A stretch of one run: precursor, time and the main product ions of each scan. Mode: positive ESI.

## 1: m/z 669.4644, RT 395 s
(108.0832 18%)
(115.0722 9%)
(117.0870 16%)
(175.1286 16%)
(215.1407 8%)
(233.1722 20%)
(291.2182 16%)
(325.2037 14%)
(365.1341 31%)
(563.3782 17%)
(665.5104 8%)
(666.1475 8%)
(667.5509 13%)
(669.4634 100%)

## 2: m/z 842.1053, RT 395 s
(99.0739 28%)
(115.0723 33%)
(117.0863 48%)
(186.1219 31%)
(389.2569 28%)
(447.2911 29%)
(505.3252 25%)
(563.3712 28%)
(679.4609 24%)
(795.5308 35%)
(836.5551 25%)
(838.5591 29%)
(839.6645 68%)
(842.0996 100%)

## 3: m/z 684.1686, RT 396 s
(101.0914 43%)
(108.0814 41%)
(117.0879 100%)
(137.1030 57%)
(157.1196 30%)
(175.1311 59%)
(233.1774 66%)
(255.2684 37%)
(313.3104 50%)
(337.1003 29%)
(365.1400 62%)
(366.1352 31%)
(366.1546 33%)
(621.5334 46%)

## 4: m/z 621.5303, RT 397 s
(85.0968 32%)
(99.1121 20%)
(113.1287 19%)
(117.0876 42%)
(127.1453 29%)
(141.1612 19%)
(197.2249 54%)
(255.2683 85%)
(256.2710 20%)
(313.3107 100%)
(314.3136 21%)
(371.3544 16%)
(540.0062 31%)
(621.5298 24%)

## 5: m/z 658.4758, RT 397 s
(115.1089 63%)
(117.0869 42%)
(167.1010 31%)
(173.1546 68%)
(185.1321 100%)
(214.1539 35%)
(231.1947 81%)
(243.1776 43%)
(291.2057 33%)
(341.1555 31%)
(427.3062 36%)
(467.3758 36%)
(485.3598 36%)
(607.4017 56%)

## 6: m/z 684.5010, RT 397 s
(108.0825 46%)
(117.0874 100%)
(137.1036 34%)
(166.1261 43%)
(175.1326 76%)
(197.2257 37%)
(233.1731 38%)
(255.2716 42%)
(313.3092 69%)
(337.1038 35%)
(365.1412 31%)
(366.1446 31%)
(621.5280 96%)
(622.5305 43%)

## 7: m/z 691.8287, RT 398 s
(108.0826 43%)
(115.0746 30%)
(117.0879 100%)
(137.1046 70%)
(166.1250 26%)
(175.1320 64%)
(185.1099 29%)
(186.1241 32%)
(215.1499 63%)
(233.1715 52%)
(447.2950 47%)
(563.3810 25%)
(621.4174 24%)
(679.4518 26%)

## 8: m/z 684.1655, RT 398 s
(99.0770 21%)
(108.0825 24%)
(115.0720 21%)
(117.0878 74%)
(166.1263 26%)
(175.1306 100%)
(233.1717 47%)
(255.2676 60%)
(291.2212 23%)
(313.3084 41%)
(366.1358 26%)
(371.3587 21%)
(621.5317 44%)
(622.5255 23%)

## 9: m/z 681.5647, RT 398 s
(115.0720 5%)
(117.0865 13%)
(137.1032 6%)
(166.1282 6%)
(175.1313 9%)
(197.2233 7%)
(233.1754 10%)
(255.2680 13%)
(313.3121 12%)
(337.1052 49%)
(338.1081 8%)
(365.1365 100%)
(366.1388 21%)
(621.5350 14%)

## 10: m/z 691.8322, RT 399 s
(99.0760 61%)
(108.0829 90%)
(115.0727 34%)
(117.0883 100%)
(157.1194 38%)
(166.1259 62%)
(175.1303 84%)
(195.1517 46%)
(196.1380 33%)
(215.1490 48%)
(233.1705 49%)
(244.1674 36%)
(254.1810 31%)
(505.3309 39%)

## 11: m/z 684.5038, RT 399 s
(87.0388 32%)
(99.0770 34%)
(108.0824 58%)
(115.0724 36%)
(117.0873 100%)
(137.1046 67%)
(175.1301 95%)
(233.1765 72%)
(255.2669 45%)
(313.3096 50%)
(314.3158 38%)
(366.1377 49%)
(621.5273 63%)
(622.5389 40%)

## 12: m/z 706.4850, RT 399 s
(99.0767 6%)
(117.0871 5%)
(166.1261 4%)
(175.1282 9%)
(228.8281 4%)
(365.1366 100%)
(365.1790 6%)
(366.1391 28%)
(447.2904 5%)
(467.3158 4%)
(496.8325 5%)
(657.7183 5%)
(704.5211 5%)
(706.4841 77%)

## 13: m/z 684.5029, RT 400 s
(99.0757 28%)
(108.0821 25%)
(115.0696 17%)
(117.0875 100%)
(137.1053 46%)
(166.1268 21%)
(175.1312 91%)
(195.1516 23%)
(233.1746 39%)
(291.2184 18%)
(313.3103 19%)
(365.1364 15%)
(366.1395 20%)
(621.5291 21%)

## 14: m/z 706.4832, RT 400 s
(99.0766 5%)
(117.0882 16%)
(137.0993 5%)
(175.1194 5%)
(233.1785 9%)
(287.1884 6%)
(306.2085 5%)
(337.1154 6%)
(365.1373 100%)
(366.1419 45%)
(447.2891 5%)
(621.4206 7%)
(704.8217 6%)
(706.4869 78%)

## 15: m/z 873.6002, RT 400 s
(159.1426 3%)
(263.1741 3%)
(282.1076 3%)
(437.7451 3%)
(517.2566 3%)
(679.4426 6%)
(737.4690 4%)
(854.5820 4%)
(863.6420 3%)
(871.0721 3%)
(871.1213 9%)
(871.5980 3%)
(871.6392 5%)
(873.5971 100%)

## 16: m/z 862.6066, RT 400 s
(117.0869 46%)
(175.1296 47%)
(186.1222 74%)
(214.1363 51%)
(215.1433 83%)
(244.1637 77%)
(273.1874 81%)
(302.2013 56%)
(389.2568 73%)
(679.4572 52%)
(737.5042 48%)
(858.5756 87%)
(859.0818 100%)
(859.5781 68%)

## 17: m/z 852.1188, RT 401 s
(87.0392 31%)
(101.0933 53%)
(108.0821 86%)
(115.0739 50%)
(117.0855 62%)
(137.1051 34%)
(157.1197 43%)
(159.1377 32%)
(166.1253 34%)
(175.1320 87%)
(204.1501 37%)
(233.1719 100%)
(262.1909 38%)
(291.2118 39%)

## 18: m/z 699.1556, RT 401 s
(117.0883 100%)
(137.1032 40%)
(157.1250 43%)
(186.1229 42%)
(247.8276 74%)
(351.2289 57%)
(380.2457 73%)
(409.2686 45%)
(438.2851 84%)
(447.3045 40%)
(467.3088 64%)
(467.8186 56%)
(496.3313 87%)
(554.8751 58%)

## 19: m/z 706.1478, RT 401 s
(108.0818 7%)
(117.0884 18%)
(166.1258 5%)
(175.1306 7%)
(191.0217 6%)
(195.1472 5%)
(349.2544 6%)
(365.1370 100%)
(366.1389 21%)
(409.2618 6%)
(679.4661 5%)
(702.5543 6%)
(704.5088 8%)
(706.1486 75%)

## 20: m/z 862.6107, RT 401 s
(117.0885 52%)
(157.1190 34%)
(175.1323 50%)
(185.1179 38%)
(186.1239 53%)
(215.1421 39%)
(244.1670 62%)
(273.1844 61%)
(302.2080 51%)
(505.3450 35%)
(621.4207 41%)
(858.5756 95%)
(859.0787 100%)
(859.5739 40%)

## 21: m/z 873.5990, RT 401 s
(115.0708 5%)
(117.0844 2%)
(157.1202 3%)
(175.1295 2%)
(244.1650 2%)
(505.3304 3%)
(563.3773 2%)
(621.4308 2%)
(679.4637 3%)
(795.5375 3%)
(870.6252 2%)
(871.1247 9%)
(871.6243 6%)
(873.6010 100%)

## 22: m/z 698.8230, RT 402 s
(117.0882 73%)
(175.1302 59%)
(244.1684 98%)
(247.8283 63%)
(267.1771 91%)
(286.8545 62%)
(342.2185 63%)
(389.2527 100%)
(409.2689 93%)
(438.2876 71%)
(439.3037 65%)
(467.3107 52%)
(496.3282 53%)
(496.8356 77%)

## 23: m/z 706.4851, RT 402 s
(99.0765 4%)
(108.0825 4%)
(117.0865 6%)
(175.1292 3%)
(203.0896 5%)
(273.1943 4%)
(365.1362 63%)
(366.1426 14%)
(389.2529 5%)
(409.2631 3%)
(703.5640 4%)
(704.5000 7%)
(704.8251 4%)
(706.4807 100%)

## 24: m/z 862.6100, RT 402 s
(99.0782 40%)
(117.0878 50%)
(175.1311 58%)
(186.1245 36%)
(215.1423 48%)
(244.1644 64%)
(273.1865 55%)
(302.2077 46%)
(331.2313 28%)
(447.2924 34%)
(563.3782 37%)
(858.5811 46%)
(859.0750 100%)
(859.5772 41%)

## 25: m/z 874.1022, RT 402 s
(244.1713 4%)
(264.1906 2%)
(331.7347 2%)
(447.2982 2%)
(505.3382 3%)
(563.3717 2%)
(621.4113 2%)
(737.4973 2%)
(871.1233 7%)
(871.6156 8%)
(872.0876 2%)
(872.1341 5%)
(872.5933 24%)
(874.1036 100%)

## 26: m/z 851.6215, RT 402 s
(101.0910 27%)
(108.0818 26%)
(115.0701 54%)
(117.0873 54%)
(137.1056 32%)
(157.1184 26%)
(166.1261 43%)
(175.1314 100%)
(204.1534 36%)
(233.1737 97%)
(262.1938 38%)
(291.2167 40%)
(309.2272 24%)
(320.2331 29%)

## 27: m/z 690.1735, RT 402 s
(87.0398 35%)
(108.0826 68%)
(115.0713 40%)
(117.0874 72%)
(166.1257 51%)
(175.1310 100%)
(195.1466 43%)
(215.1481 38%)
(233.1743 42%)
(291.2182 32%)
(505.3329 28%)
(563.3741 28%)
(621.4120 29%)
(687.1393 27%)

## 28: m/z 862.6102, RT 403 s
(117.0876 58%)
(175.1308 48%)
(186.1219 63%)
(215.1443 81%)
(244.1650 61%)
(273.1879 54%)
(302.2109 57%)
(331.2276 39%)
(563.3815 39%)
(621.4194 38%)
(737.4993 40%)
(858.5735 61%)
(859.0778 100%)
(859.5767 60%)

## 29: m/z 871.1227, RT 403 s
(87.0389 17%)
(99.0767 22%)
(101.0928 21%)
(157.0936 18%)
(157.1200 22%)
(186.1213 18%)
(233.1745 27%)
(389.2526 25%)
(447.2868 20%)
(679.4654 19%)
(737.5070 19%)
(738.5222 32%)
(863.1060 22%)
(871.1276 100%)

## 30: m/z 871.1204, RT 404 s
(117.0922 14%)
(157.1181 16%)
(175.1276 29%)
(186.1272 17%)
(215.1441 28%)
(331.2191 16%)
(447.2922 20%)
(505.3544 16%)
(563.3763 29%)
(679.4549 35%)
(737.5050 40%)
(795.5290 21%)
(853.5876 19%)
(871.1212 100%)

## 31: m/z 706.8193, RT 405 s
(108.0822 10%)
(117.0862 10%)
(157.1198 7%)
(175.1343 14%)
(233.1775 9%)
(365.1376 95%)
(366.1381 37%)
(409.2799 7%)
(438.2857 8%)
(702.5532 12%)
(703.5568 34%)
(704.4940 8%)
(704.5665 11%)
(706.8162 100%)

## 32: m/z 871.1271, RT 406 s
(157.1233 13%)
(175.1317 21%)
(186.1223 20%)
(215.1466 16%)
(244.1653 17%)
(331.2207 14%)
(389.2465 28%)
(563.3785 22%)
(621.3930 20%)
(737.5000 20%)
(795.5458 16%)
(796.5579 20%)
(869.1447 18%)
(871.1228 100%)

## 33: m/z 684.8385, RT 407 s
(99.0770 36%)
(108.0821 42%)
(115.0724 32%)
(115.1088 13%)
(117.0869 100%)
(137.1052 52%)
(157.1198 24%)
(166.1266 37%)
(175.1318 83%)
(233.1749 31%)
(234.1783 13%)
(291.2198 19%)
(349.2578 17%)
(367.2709 14%)

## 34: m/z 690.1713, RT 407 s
(108.0837 64%)
(115.0726 30%)
(117.0880 94%)
(137.1043 63%)
(157.1018 33%)
(157.1197 39%)
(166.1260 100%)
(175.1337 88%)
(195.1470 45%)
(195.8043 31%)
(214.1561 38%)
(215.1448 35%)
(233.1751 65%)
(389.2562 39%)

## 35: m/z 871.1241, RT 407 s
(87.0396 34%)
(99.0753 25%)
(101.0914 24%)
(157.1005 46%)
(175.1335 46%)
(186.1234 27%)
(273.1885 48%)
(447.3033 27%)
(505.3333 37%)
(563.3774 27%)
(621.4205 35%)
(679.4692 25%)
(737.4961 25%)
(871.1219 100%)

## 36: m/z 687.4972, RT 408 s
(87.0396 17%)
(99.0770 27%)
(108.0824 58%)
(115.0713 28%)
(117.0880 100%)
(137.1049 36%)
(157.1209 21%)
(159.1354 12%)
(166.1255 40%)
(175.1309 79%)
(195.1501 15%)
(233.1753 54%)
(291.2203 13%)
(685.4335 14%)

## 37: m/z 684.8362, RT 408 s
(87.0394 18%)
(99.0761 33%)
(101.0917 24%)
(108.0831 52%)
(115.0711 18%)
(117.0879 88%)
(137.1040 29%)
(157.1204 28%)
(166.1266 37%)
(175.1320 100%)
(204.1520 16%)
(233.1745 80%)
(234.1789 16%)
(291.2135 18%)

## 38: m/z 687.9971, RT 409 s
(87.0387 15%)
(99.0765 24%)
(108.0826 50%)
(115.0719 35%)
(117.0878 100%)
(137.1041 34%)
(157.1208 23%)
(166.1251 34%)
(175.1311 63%)
(186.1228 10%)
(195.1454 14%)
(215.1446 10%)
(233.1747 57%)
(291.2153 15%)

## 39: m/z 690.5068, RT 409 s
(108.0819 76%)
(115.0717 23%)
(117.0884 100%)
(137.1040 51%)
(157.1207 34%)
(166.1257 60%)
(175.1310 75%)
(186.1239 26%)
(215.1484 35%)
(233.1734 56%)
(389.2527 25%)
(447.2967 36%)
(563.3749 33%)
(679.4617 31%)

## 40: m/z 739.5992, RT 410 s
(108.0864 25%)
(117.0882 68%)
(141.1594 18%)
(157.1228 20%)
(175.1325 63%)
(197.2231 25%)
(233.1733 19%)
(255.2683 53%)
(291.2144 46%)
(313.3077 77%)
(367.2794 16%)
(371.3549 31%)
(679.5679 100%)
(680.5716 48%)

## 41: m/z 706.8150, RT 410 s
(99.0749 4%)
(115.0730 4%)
(117.0876 8%)
(175.1298 7%)
(365.1358 32%)
(366.1374 7%)
(467.3138 3%)
(621.4099 4%)
(702.5547 15%)
(703.4594 4%)
(703.5596 100%)
(704.5026 4%)
(704.5588 22%)
(706.8184 55%)

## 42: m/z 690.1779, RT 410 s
(108.0826 82%)
(115.0729 41%)
(117.0876 100%)
(137.1028 31%)
(157.1205 39%)
(166.1273 35%)
(175.1312 64%)
(195.1474 34%)
(195.8040 44%)
(215.1500 32%)
(233.1738 53%)
(447.2979 34%)
(505.3339 47%)
(563.3818 31%)

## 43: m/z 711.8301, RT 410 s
(99.0788 46%)
(117.0895 67%)
(166.1268 98%)
(174.0661 36%)
(175.1312 48%)
(227.1995 37%)
(244.1659 58%)
(365.1329 100%)
(366.1359 84%)
(481.2408 43%)
(621.4176 54%)
(679.4738 49%)
(709.6060 37%)
(710.1392 61%)

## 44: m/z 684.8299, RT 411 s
(87.0401 19%)
(99.0760 18%)
(108.0821 53%)
(115.0726 19%)
(117.0882 95%)
(118.0916 11%)
(137.1043 45%)
(157.1183 11%)
(166.1267 28%)
(175.1320 100%)
(224.1663 12%)
(231.1599 10%)
(233.1732 51%)
(291.2184 36%)

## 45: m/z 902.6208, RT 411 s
(87.0396 5%)
(99.0764 5%)
(117.0846 5%)
(189.0063 4%)
(261.0452 4%)
(318.1574 5%)
(474.3741 3%)
(722.9822 5%)
(796.5488 4%)
(893.2618 3%)
(900.1529 11%)
(900.6219 11%)
(900.6749 9%)
(902.6203 100%)

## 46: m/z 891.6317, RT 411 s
(117.0873 32%)
(157.1234 27%)
(215.1395 36%)
(299.0679 34%)
(355.0747 66%)
(356.0766 25%)
(371.1037 39%)
(389.2490 29%)
(621.4197 26%)
(677.4353 34%)
(679.4395 36%)
(887.5943 78%)
(888.0984 100%)
(888.6248 44%)

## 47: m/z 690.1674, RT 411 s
(87.0389 23%)
(108.0821 44%)
(117.0882 100%)
(137.1038 43%)
(166.1279 33%)
(175.1300 38%)
(186.1241 36%)
(195.1466 21%)
(215.1479 40%)
(224.1718 20%)
(233.1748 35%)
(244.1683 23%)
(389.2564 19%)
(447.2936 29%)

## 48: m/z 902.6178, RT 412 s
(99.0803 4%)
(175.1291 4%)
(186.1223 3%)
(233.1719 4%)
(302.2054 4%)
(331.2283 4%)
(505.8594 3%)
(563.3644 3%)
(899.1390 5%)
(899.6273 9%)
(900.1483 14%)
(900.5967 4%)
(900.6503 6%)
(902.6207 100%)

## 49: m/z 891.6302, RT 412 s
(175.1305 33%)
(186.1234 30%)
(215.1454 49%)
(244.1666 39%)
(302.2111 44%)
(331.2324 38%)
(355.0703 57%)
(561.3625 36%)
(563.3806 37%)
(737.4999 32%)
(887.5969 76%)
(888.1044 100%)
(888.5938 57%)
(889.1097 32%)

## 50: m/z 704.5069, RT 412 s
(117.0881 4%)
(365.1362 15%)
(366.1429 3%)
(701.5543 100%)
(702.5595 43%)

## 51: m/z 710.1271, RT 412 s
(117.0883 5%)
(175.1310 4%)
(207.0129 3%)
(365.1367 55%)
(366.1402 13%)
(679.5095 4%)
(706.1489 19%)
(706.4832 100%)
(706.8175 79%)
(707.1496 35%)
(707.2532 3%)
(707.4861 12%)

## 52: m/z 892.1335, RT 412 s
(99.0764 42%)
(115.0707 60%)
(175.1301 73%)
(185.1133 50%)
(186.1251 52%)
(215.1435 80%)
(233.1713 59%)
(244.1659 39%)
(273.1871 52%)
(302.2047 43%)
(621.4169 70%)
(888.0934 96%)
(888.5999 100%)
(889.1136 59%)

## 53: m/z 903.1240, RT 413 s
(99.0782 2%)
(117.0964 3%)
(244.1631 5%)
(320.1724 3%)
(389.2425 3%)
(621.3998 3%)
(679.4678 3%)
(899.6393 4%)
(900.0689 3%)
(900.1483 7%)
(900.6315 10%)
(901.1463 5%)
(901.6114 35%)
(903.1218 100%)

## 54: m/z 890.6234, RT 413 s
(117.0854 35%)
(157.1013 26%)
(175.1312 57%)
(215.1456 43%)
(233.1740 27%)
(244.1654 36%)
(273.1900 35%)
(302.2096 41%)
(621.4197 33%)
(679.4659 39%)
(795.5409 25%)
(887.5954 67%)
(888.1013 100%)
(888.6012 83%)

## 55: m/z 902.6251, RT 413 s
(117.0883 2%)
(157.1218 1%)
(186.1247 4%)
(233.1717 3%)
(302.2149 2%)
(331.2279 2%)
(505.3308 2%)
(563.3776 2%)
(737.4943 2%)
(899.1415 3%)
(899.6393 3%)
(900.1373 11%)
(900.6452 10%)
(902.6219 100%)

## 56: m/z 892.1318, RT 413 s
(117.0885 100%)
(186.1227 55%)
(206.1390 53%)
(215.1450 57%)
(233.1734 75%)
(273.1861 48%)
(302.2098 58%)
(447.3055 70%)
(563.3732 49%)
(679.4653 69%)
(738.5048 59%)
(795.5451 57%)
(888.0903 57%)
(888.5922 86%)

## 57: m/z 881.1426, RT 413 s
(87.0401 43%)
(99.0765 38%)
(101.0932 22%)
(108.0825 35%)
(115.0710 26%)
(117.0865 55%)
(137.1046 45%)
(157.1219 38%)
(159.1362 28%)
(166.1258 45%)
(175.1327 81%)
(233.1761 100%)
(291.2168 51%)
(541.3918 26%)

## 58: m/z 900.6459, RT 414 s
(117.0915 33%)
(175.1285 30%)
(186.1246 41%)
(244.1652 52%)
(291.2245 28%)
(418.2896 28%)
(447.3015 33%)
(501.2927 30%)
(505.3448 41%)
(563.3663 33%)
(621.4171 52%)
(679.4531 30%)
(899.1359 45%)
(900.6525 100%)

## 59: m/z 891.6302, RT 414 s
(101.0933 73%)
(117.0862 70%)
(175.1313 61%)
(186.1223 86%)
(215.1445 51%)
(244.1673 72%)
(273.1888 96%)
(302.2076 64%)
(389.2658 61%)
(505.3321 52%)
(679.4550 53%)
(887.5982 88%)
(888.1007 100%)
(888.6091 54%)

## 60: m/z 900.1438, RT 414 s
(157.1201 22%)
(186.1223 33%)
(195.1548 28%)
(215.1444 35%)
(233.1780 19%)
(389.2601 21%)
(445.2703 19%)
(563.3716 20%)
(621.4243 18%)
(679.4761 24%)
(680.4515 20%)
(795.5373 23%)
(796.5358 20%)
(900.1437 100%)

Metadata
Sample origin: Homo sapiens
MS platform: maXis
Sample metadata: clinical group: healthy; material: skin
Project: DrugMetabolism
Keywords: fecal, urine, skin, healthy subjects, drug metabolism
